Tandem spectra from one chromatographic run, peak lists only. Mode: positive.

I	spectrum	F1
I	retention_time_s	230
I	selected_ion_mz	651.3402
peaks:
[70.0651 11] [136.0747 44] [145.0618 8] [165.0552 21] [182.0811 50] [193.0970 19]
[195.1118 8] [239.1021 35] [241.1319 7] [259.1013 11] [296.1248 10] [402.2238 6]
[440.1790 16] [470.2512 10] [486.2319 9] [540.3013 22] [540.8065 16] [554.3005 100]
[554.7994 58] [555.3079 11] [602.8181 10] [603.3182 6]
END

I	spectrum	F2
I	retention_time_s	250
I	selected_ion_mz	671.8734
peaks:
[70.0660 6] [86.0994 5] [110.0703 7] [136.0781 5] [166.0621 7] [223.1555 5]
[234.1220 6] [251.1492 29] [253.1651 3] [279.1338 100] [280.1373 26] [364.2364 23]
[365.2363 8] [392.2267 4] [431.7434 6] [451.2693 3] [477.3164 5]
END

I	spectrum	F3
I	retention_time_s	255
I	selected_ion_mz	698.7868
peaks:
[120.0806 100] [121.0837 8] [159.0788 8] [177.0873 62] [207.1132 7] [230.0782 9]
[235.1058 11] [240.1326 11] [244.0933 6] [268.1271 16] [295.1433 6] [316.1217 5]
[324.1585 12] [354.1793 8] [382.1707 9] [480.1742 5] [497.2015 12] [549.1893 8]
[566.2265 6] [594.2257 6] [612.2475 8] [622.0396 9]
END

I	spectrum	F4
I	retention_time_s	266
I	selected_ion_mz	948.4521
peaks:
[159.0911 18] [213.0847 12] [242.1144 15] [333.0634 100] [333.1916 23] [434.2389 22]
[505.2756 17] [691.3657 19] [692.3608 13] [804.4430 9] [809.3879 8] [809.8751 11]
[818.3944 51] [818.8923 72] [819.3956 55] [819.8967 32] [859.9061 10] [860.4099 9]
[860.9130 11] [868.9218 14] [869.4216 12] [948.4529 31]
END

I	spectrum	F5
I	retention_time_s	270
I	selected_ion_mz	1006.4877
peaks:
[86.0973 7] [155.0805 12] [263.1387 49] [264.1432 6] [367.2363 19] [395.2284 14]
[400.1997 11] [418.2084 7] [464.2165 14] [549.3009 7] [563.2826 10] [677.8091 9]
[678.3180 8] [731.8430 21] [732.3417 16] [732.8414 10] [808.8780 43] [809.3795 46]
[809.8812 21] [810.3819 12] [875.4249 7] [1006.4907 100]
END

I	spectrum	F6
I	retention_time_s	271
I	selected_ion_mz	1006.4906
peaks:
[86.0958 9] [155.0814 12] [263.1396 49] [264.1443 10] [367.2343 26] [395.2312 28]
[400.1965 15] [409.2061 10] [464.2132 19] [549.3036 8] [563.2798 8] [677.8122 10]
[678.3141 13] [731.8404 25] [732.3452 20] [732.8439 10] [808.8773 67] [809.3811 48]
[809.8835 29] [810.3818 11] [875.4351 7] [1006.4894 100]
END

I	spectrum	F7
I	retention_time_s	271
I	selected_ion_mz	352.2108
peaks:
[70.0660 6] [86.0970 36] [110.0712 25] [132.1008 8] [163.0123 4] [166.0607 7]
[176.0820 28] [183.1529 6] [204.0764 5] [207.1549 4] [221.1032 97] [222.1075 8]
[231.0846 4] [233.1412 5] [249.0984 100] [250.0997 19] [261.1358 9] [279.1454 5]
[280.1492 4] [334.1828 5]
END

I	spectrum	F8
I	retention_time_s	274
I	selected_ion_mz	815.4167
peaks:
[110.0702 44] [175.1185 16] [195.0990 10] [197.0808 11] [225.0992 25] [312.1277 7]
[322.1165 31] [340.1284 29] [341.1312 6] [409.1446 14] [427.1545 30] [431.2212 6]
[522.2385 12] [540.2390 10] [623.2877 10] [641.2861 7] [714.4016 11] [715.3939 10]
[798.3999 9] [806.4133 22] [806.9156 11] [815.4187 100]
END

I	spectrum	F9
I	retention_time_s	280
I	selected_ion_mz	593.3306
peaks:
[343.1662 100] [344.1717 90] [345.1762 20] [346.1750 3] [466.2294 5] [467.2376 4]
[468.2513 16] [469.2540 9] [470.2586 6] [591.3183 13] [593.3324 21]
END

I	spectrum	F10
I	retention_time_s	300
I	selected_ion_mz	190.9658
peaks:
[75.0241 3] [84.9829 3] [86.9991 3] [107.0503 7] [108.9849 16] [111.0002 9]
[112.9948 4] [120.9624 9] [129.0112 6] [135.0456 5] [139.0050 11] [144.9617 17]
[146.9558 7] [172.9564 100] [173.9588 3] [174.9530 39] [175.9572 3] [190.9670 3]
END

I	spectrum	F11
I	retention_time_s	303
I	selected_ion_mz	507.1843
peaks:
[113.9644 6] [136.9205 25] [154.9307 12] [158.9020 12] [172.9429 28] [176.9160 6]
[190.9530 22] [195.9579 22] [213.9672 9] [232.9768 6] [253.1942 6] [271.2125 8]
[309.1505 6] [363.1809 11] [407.1194 19] [425.1313 39] [443.1414 100] [444.1450 16]
[445.1414 10] [447.1205 8] [461.1453 6] [465.1258 9]
END

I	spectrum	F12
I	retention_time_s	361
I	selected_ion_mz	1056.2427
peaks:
[86.0951 33] [129.1035 14] [169.1345 43] [197.1289 31] [248.1259 18] [254.1498 14]
[282.1454 9] [310.2127 16] [367.2357 32] [395.2308 25] [439.2548 16] [440.2601 10]
[492.2883 9] [591.3549 30] [603.3516 16] [832.4918 12] [924.4947 14] [924.8304 28]
[925.1762 21] [925.4987 12] [925.8236 9] [1056.2460 100]
END

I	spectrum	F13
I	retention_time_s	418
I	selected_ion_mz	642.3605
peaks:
[122.0595 9] [134.0609 5] [140.0701 10] [152.0683 5] [188.0914 33] [206.1004 7]
[220.0375 9] [339.2892 100] [340.2990 22] [489.1434 5] [540.3088 13] [541.3047 5]
[558.3221 25] [559.3234 5] [606.3452 7]
END

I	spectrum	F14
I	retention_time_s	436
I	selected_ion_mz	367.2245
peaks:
[93.0699 45] [133.1004 100] [261.0997 43] [277.1687 40] [288.1973 72] [365.1373 91]
[367.2191 42]
END

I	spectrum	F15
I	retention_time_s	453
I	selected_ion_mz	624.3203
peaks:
[393.9712 3] [455.9878 2] [475.9947 3] [477.9893 4] [540.0070 12] [558.0187 4]
[622.0292 100]
END

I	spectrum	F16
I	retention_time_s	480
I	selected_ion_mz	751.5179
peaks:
[311.2344 4] [751.5190 100]
END

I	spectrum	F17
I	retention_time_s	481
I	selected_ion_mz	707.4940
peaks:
[707.4918 100]
END

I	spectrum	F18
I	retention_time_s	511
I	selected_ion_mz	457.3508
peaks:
[135.0397 3] [135.1171 3] [181.0833 4] [337.1954 3] [343.2093 3] [455.2830 3]
[457.3509 100]
END

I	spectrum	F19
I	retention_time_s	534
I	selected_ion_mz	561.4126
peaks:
[281.1710 2] [283.1884 2] [337.2356 4] [338.2384 2] [339.2545 2] [459.4475 1]
[481.3155 1] [543.4022 3] [558.4120 1] [559.1300 11] [559.3242 1] [559.3892 7]
[561.4122 100]
END

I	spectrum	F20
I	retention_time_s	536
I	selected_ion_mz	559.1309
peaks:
[174.9909 2] [223.0627 6] [224.0612 2] [225.0445 3] [225.0607 4] [226.0461 3]
[227.0407 2] [266.9982 1] [268.9951 2] [281.1698 7] [283.0467 1] [283.1903 4]
[284.9926 2] [299.0619 1] [300.0644 3] [301.0560 5] [337.2352 4] [339.2482 5]
[356.0664 3] [357.0691 5] [557.3740 3] [559.1297 100]
END

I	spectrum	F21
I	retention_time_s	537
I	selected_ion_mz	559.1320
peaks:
[96.0888 3] [223.0647 4] [224.0652 3] [225.0586 5] [226.0517 4] [277.1442 3]
[281.1680 3] [283.0459 4] [287.0103 5] [299.0611 6] [300.0618 5] [301.0629 4]
[339.2514 5] [355.0717 3] [356.0606 4] [357.0724 7] [557.4438 3] [559.1318 100]
END

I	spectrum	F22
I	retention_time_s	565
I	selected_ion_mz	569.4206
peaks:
[137.0567 4] [156.1081 3] [279.2285 5] [295.1522 4] [299.2599 4] [329.2547 3]
[567.3970 8] [569.4162 100]
END

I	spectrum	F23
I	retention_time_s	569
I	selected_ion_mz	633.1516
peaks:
[223.0675 4] [224.0654 3] [225.0489 2] [227.0369 2] [281.0493 2] [285.0105 3]
[286.0105 2] [287.0093 3] [299.0626 4] [301.0615 5] [355.0708 6] [356.0701 3]
[357.0665 13] [358.0695 2] [359.0266 2] [360.0303 2] [361.0272 2] [371.0995 2]
[373.0991 3] [431.0854 2] [631.4523 3] [633.1504 100]
END

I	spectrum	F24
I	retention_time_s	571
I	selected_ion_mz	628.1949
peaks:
[167.0536 8] [223.0631 63] [224.0627 7] [225.0449 15] [267.0005 11] [281.0490 12]
[285.0087 27] [286.0114 8] [287.0117 7] [299.0615 45] [300.0619 13] [301.0565 6]
[341.0189 8] [355.0695 100] [356.0709 29] [357.0706 19] [359.0309 18] [360.0319 7]
[371.1024 19] [372.1006 7] [373.0905 7] [429.0880 6]
END

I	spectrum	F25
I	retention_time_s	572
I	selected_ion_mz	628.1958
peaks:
[73.0474 9] [223.0651 67] [224.0653 15] [225.0444 18] [267.0021 16] [281.0511 10]
[282.0528 10] [285.0092 46] [286.0084 9] [297.0779 9] [299.0616 40] [300.0643 15]
[303.0189 10] [341.0206 13] [355.0708 100] [356.0723 40] [357.0682 15] [359.0311 27]
[360.0246 11] [371.0988 23] [372.0993 9] [625.0361 10]
END

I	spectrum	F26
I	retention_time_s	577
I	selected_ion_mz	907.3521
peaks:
[284.8180 1] [722.3673 1] [739.3864 1] [886.4003 1] [907.3496 100]
END

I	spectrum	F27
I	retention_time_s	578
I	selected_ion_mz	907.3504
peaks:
[661.4248 1] [907.3510 100]
END

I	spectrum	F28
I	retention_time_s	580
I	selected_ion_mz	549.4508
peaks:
[81.0686 30] [97.1045 33] [119.0853 68] [121.1041 34] [135.1169 61] [189.1615 39]
[298.3469 74] [495.4170 36] [497.4312 34] [546.4200 39] [547.4332 100]
END

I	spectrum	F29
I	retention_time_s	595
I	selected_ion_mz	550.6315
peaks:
[97.1012 3] [107.0861 3] [119.0842 3] [133.1040 3] [161.1307 4] [184.8888 6]
[265.2192 3] [279.2300 4] [389.3412 4] [403.3522 3] [499.4530 6] [533.4610 6]
[547.4312 3] [550.6287 100]
END

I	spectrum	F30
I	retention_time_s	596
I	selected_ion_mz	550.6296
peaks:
[80.9487 3] [109.1024 3] [133.0956 3] [151.1477 3] [195.1375 3] [207.1344 3]
[497.4301 3] [509.3136 4] [515.4507 5] [533.4512 8] [547.4907 3] [548.0640 3]
[550.6326 100]
END

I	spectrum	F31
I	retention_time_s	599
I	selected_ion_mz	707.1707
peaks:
[223.0642 3] [225.0681 2] [227.0389 2] [281.0542 2] [286.0079 2] [286.9984 2]
[299.0611 4] [300.0632 3] [301.0596 4] [343.0238 2] [355.0698 6] [356.0748 7]
[357.0699 12] [358.0685 5] [359.0351 2] [359.0661 2] [361.0278 3] [362.0253 2]
[371.1002 3] [373.0991 3] [431.0868 4] [707.1685 100]
END

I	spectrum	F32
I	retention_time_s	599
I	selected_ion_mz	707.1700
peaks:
[223.0668 4] [224.0646 3] [225.0591 3] [281.0501 2] [283.0508 2] [285.0118 3]
[287.0066 2] [299.0611 4] [300.0631 2] [301.0619 4] [341.0241 2] [355.0709 7]
[356.0700 4] [357.0689 10] [358.0703 4] [359.0287 3] [361.0274 5] [371.0995 2]
[372.1009 2] [373.0959 3] [431.0882 2] [707.1693 100]
END

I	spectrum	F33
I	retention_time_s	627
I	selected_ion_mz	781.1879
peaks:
[167.0565 3] [223.0631 7] [224.0637 2] [225.0543 3] [281.0482 3] [285.0098 4]
[299.0648 6] [300.0627 5] [301.0606 4] [355.0706 13] [356.0715 12] [357.0689 13]
[358.0694 4] [359.0293 6] [360.0317 4] [361.0261 6] [371.1012 3] [372.1038 3]
[373.0987 6] [429.0919 3] [431.0874 3] [781.1869 100]
END

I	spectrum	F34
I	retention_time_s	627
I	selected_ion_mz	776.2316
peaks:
[149.0453 8] [167.0539 7] [223.0643 26] [225.0444 14] [281.0525 15] [285.0099 24]
[297.0822 8] [299.0618 39] [300.0603 9] [341.0190 11] [355.0708 100] [356.0708 31]
[357.0691 18] [358.0695 7] [359.0300 33] [360.0293 14] [371.1017 32] [372.1007 12]
[373.0951 12] [429.0880 24] [430.0871 8] [445.1207 7]
END

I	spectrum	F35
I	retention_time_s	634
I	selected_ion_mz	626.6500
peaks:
[190.9004 8] [285.0140 4] [354.9460 3] [359.0246 3] [393.9688 3] [394.9719 4]
[395.9677 3] [414.9764 3] [415.9774 4] [416.9795 3] [476.9991 7] [477.9960 4]
[478.9934 6] [540.0057 6] [541.0071 11] [542.0072 15] [559.0193 6] [560.0178 6]
[622.0296 4] [623.0305 100] [624.0337 92] [625.0354 13]
END

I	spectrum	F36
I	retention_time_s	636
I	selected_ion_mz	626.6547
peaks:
[164.9206 4] [190.9019 6] [284.8173 4] [299.0622 7] [331.9552 5] [343.2144 4]
[355.0679 7] [394.9799 4] [413.9758 3] [414.9731 4] [416.9655 4] [456.9862 4]
[476.9983 6] [478.9899 10] [540.0153 6] [541.0064 14] [542.0142 9] [559.0286 4]
[560.0202 6] [623.0310 100] [624.0339 91] [625.0356 21]
END

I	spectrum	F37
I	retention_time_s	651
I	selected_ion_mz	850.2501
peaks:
[149.0430 6] [223.0640 22] [224.0651 6] [281.0513 12] [285.0107 15] [297.0854 11]
[299.0617 33] [300.0591 6] [341.0158 8] [342.0215 10] [355.0694 100] [356.0698 35]
[357.0671 24] [359.0276 22] [360.0311 7] [371.1000 38] [372.1031 9] [373.0964 7]
[429.0895 26] [430.0852 9] [431.0832 6] [445.1198 13]
END

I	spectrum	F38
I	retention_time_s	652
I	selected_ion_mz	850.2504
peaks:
[149.0439 6] [167.0555 6] [223.0644 20] [281.0511 13] [285.0096 18] [297.0813 11]
[299.0622 28] [300.0616 8] [341.0181 10] [355.0703 100] [356.0703 35] [357.0680 19]
[359.0281 27] [360.0284 7] [371.1000 41] [372.1026 16] [373.0969 8] [429.0862 25]
[430.0898 13] [431.0841 8] [445.1187 15] [446.1211 8]
END

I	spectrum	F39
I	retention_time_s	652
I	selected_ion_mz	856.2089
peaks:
[223.0633 16] [225.0567 10] [299.0616 20] [300.0618 12] [301.0602 15] [343.0219 9]
[355.0696 34] [356.0720 35] [357.0692 52] [358.0691 25] [359.0321 11] [359.0651 9]
[360.0309 12] [361.0259 17] [371.0996 12] [372.1023 16] [373.0997 29] [374.0959 10]
[430.0909 11] [431.0904 13] [447.1209 8] [856.2101 100]
END

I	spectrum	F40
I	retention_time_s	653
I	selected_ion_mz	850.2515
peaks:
[223.0630 18] [225.0448 5] [266.9993 7] [281.0500 11] [285.0085 15] [297.0820 9]
[299.0623 29] [300.0627 7] [341.0166 11] [355.0700 100] [356.0709 35] [357.0681 19]
[359.0286 32] [360.0270 8] [361.0248 6] [371.1002 36] [372.1009 12] [373.0897 8]
[429.0877 23] [430.0897 8] [431.0874 6] [445.1205 11]
END

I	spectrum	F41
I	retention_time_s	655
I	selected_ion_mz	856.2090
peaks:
[223.0633 18] [224.0650 11] [225.0491 10] [299.0626 21] [300.0616 27] [344.0110 9]
[355.0692 64] [356.0692 49] [357.0681 46] [358.0697 23] [359.0323 10] [359.0629 11]
[360.0253 15] [361.0300 13] [371.0961 16] [372.1051 12] [373.1021 20] [374.0969 12]
[429.0906 12] [430.0936 12] [431.0834 9] [856.2104 100]
END

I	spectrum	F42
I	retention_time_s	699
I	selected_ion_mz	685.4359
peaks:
[685.2759 1] [685.4370 100]
END

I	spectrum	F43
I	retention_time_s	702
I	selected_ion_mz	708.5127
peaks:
[80.9457 4] [175.0361 3] [176.0328 3] [237.1104 3] [439.2029 13] [440.2031 4]
[495.2657 76] [496.2691 20] [497.2711 4] [551.3289 100] [552.3316 29] [553.3305 4]
[607.3917 80] [608.3989 40] [609.3983 8] [663.4539 68] [664.4515 23] [665.4519 8]
[708.5099 4]
END

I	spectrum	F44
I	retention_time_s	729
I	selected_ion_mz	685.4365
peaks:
[123.0370 4] [156.9874 8] [176.0649 4] [216.9249 4] [218.9212 5] [299.0596 4]
[359.0279 8] [683.4431 7] [683.6334 4] [685.4348 100]
END

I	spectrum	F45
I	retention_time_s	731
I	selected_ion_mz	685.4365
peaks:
[162.9940 4] [176.0656 6] [216.9205 8] [226.9512 10] [267.1168 3] [683.5388 4]
[685.4376 100]
END

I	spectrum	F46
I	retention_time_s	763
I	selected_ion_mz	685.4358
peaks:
[90.9778 4] [156.9896 5] [158.9639 9] [176.0661 4] [200.9535 4] [216.9225 7]
[226.9527 14] [685.4346 100]
END

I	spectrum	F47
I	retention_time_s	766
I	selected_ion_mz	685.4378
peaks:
[90.9783 9] [132.9870 13] [135.0051 6] [156.9871 8] [158.9634 18] [162.9987 8]
[181.0836 5] [216.9230 9] [218.9203 6] [226.9523 24] [237.1092 8] [642.9990 5]
[685.4388 100]
END

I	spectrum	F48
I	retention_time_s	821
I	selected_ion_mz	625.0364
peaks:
[393.9704 3] [455.9871 2] [475.9942 2] [477.9893 5] [540.0065 11] [558.0175 4]
[622.0289 100] [623.0317 19]
END

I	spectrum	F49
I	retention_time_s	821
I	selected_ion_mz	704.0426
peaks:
[84.0792 5] [602.0275 8] [622.0255 6] [643.9075 4] [644.0092 100] [645.0110 15]
END

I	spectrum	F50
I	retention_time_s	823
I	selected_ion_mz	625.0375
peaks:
[393.9708 3] [455.9874 2] [475.9941 3] [477.9905 5] [540.0065 12] [558.0167 3]
[622.0290 100] [623.0316 20]
END

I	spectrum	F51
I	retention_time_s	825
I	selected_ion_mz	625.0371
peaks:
[393.9711 2] [455.9873 2] [475.9944 3] [477.9900 5] [540.0060 12] [558.0173 4]
[622.0291 100] [623.0319 19]
END

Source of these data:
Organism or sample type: Homo sapiens
Instrument: maXis
Sample: material: blood plasma; clinical group: depression; extract: ethanol-water (9:1); method: C18 reverse phase, positive ESI, Bruker maXis Impact HD
Dataset: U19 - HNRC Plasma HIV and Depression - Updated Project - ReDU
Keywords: HNRC, Plasma, HIV, Depression
